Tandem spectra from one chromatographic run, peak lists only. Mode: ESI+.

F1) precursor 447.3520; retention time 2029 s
- 290.1193 | 10000
- 141.0857 | 9014
- 289.0882 | 6533
- 142.1157 | 4695
- 85.0958 | 3037
- 308.2418 | 2778
- 99.0567 | 2367
- 307.1432 | 1703
- 86.1083 | 882
- 100.0561 | 762

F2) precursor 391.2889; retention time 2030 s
- 148.9964 | 10000
- 280.1389 | 8032
- 279.1938 | 4861
- 150.0367 | 4243
- 262.0687 | 1691
- 167.1058 | 1455
- 260.8658 | 1077
- 168.0876 | 961
- 374.2197 | 707
- 375.1866 | 624

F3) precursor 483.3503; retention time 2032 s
- 483.3523 | 10000
- 465.2746 | 307
- 466.3917 | 285
- 423.0958 | 188
- 343.1592 | 172
- 329.1802 | 164
- 425.1092 | 152
- 424.2380 | 105
- 474.9615 | 104

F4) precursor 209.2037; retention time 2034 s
- 148.9922 | 10000
- 191.0757 | 9404
- 182.1589 | 7119
- 139.1166 | 5225
- 167.1525 | 4504
- 153.1907 | 969
- 151.1478 | 346
- 189.8681 | 252
- 135.0474 | 248
- 168.0558 | 240

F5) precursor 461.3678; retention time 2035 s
- 289.0703 | 10000
- 303.1063 | 8149
- 141.0978 | 8091
- 155.0763 | 6152
- 307.1036 | 4253
- 99.0580 | 4128
- 85.0628 | 3899
- 321.1249 | 2734
- 148.9942 | 1019
- 443.1841 | 931

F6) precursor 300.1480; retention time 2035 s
- 300.1492 | 10000
- 283.2708 | 1232
- 240.9858 | 620
- 171.9775 | 474
- 282.1393 | 404
- 168.1931 | 312
- 144.1106 | 262
- 171.2031 | 258
- 268.2019 | 241
- 272.2760 | 214

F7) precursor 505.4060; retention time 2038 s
- 488.3380 | 10000
- 446.1969 | 8545
- 497.0425 | 7558
- 487.3460 | 7550
- 447.1868 | 6617
- 445.1762 | 4629
- 419.9217 | 4416
- 420.8311 | 3743
- 448.1097 | 3215
- 389.0727 | 3148

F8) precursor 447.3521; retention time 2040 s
- 290.1320 | 10000
- 141.1431 | 9561
- 289.1383 | 5811
- 142.1251 | 4646
- 308.1840 | 3311
- 85.1067 | 3120
- 99.1149 | 2467
- 307.1710 | 1815
- 149.0495 | 623
- 288.0925 | 546

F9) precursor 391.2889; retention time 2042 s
- 149.0184 | 10000
- 280.1489 | 8784
- 149.9878 | 5464
- 279.0688 | 5327
- 167.0435 | 2583
- 114.1178 | 1823
- 168.0593 | 1477
- 262.1189 | 1316
- 375.2301 | 999
- 261.2761 | 742

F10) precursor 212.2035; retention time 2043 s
- 86.1177 | 10000
- 152.1398 | 5508
- 141.1744 | 4788
- 154.0871 | 3333
- 153.1466 | 3289
- 194.2456 | 2450
- 170.1621 | 1720
- 126.1048 | 1426
- 155.1339 | 1132
- 58.0749 | 745

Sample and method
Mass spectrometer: LTQ Velos ETD
Method: lipidomics LC-MS/MS positive mode
Run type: blank
Data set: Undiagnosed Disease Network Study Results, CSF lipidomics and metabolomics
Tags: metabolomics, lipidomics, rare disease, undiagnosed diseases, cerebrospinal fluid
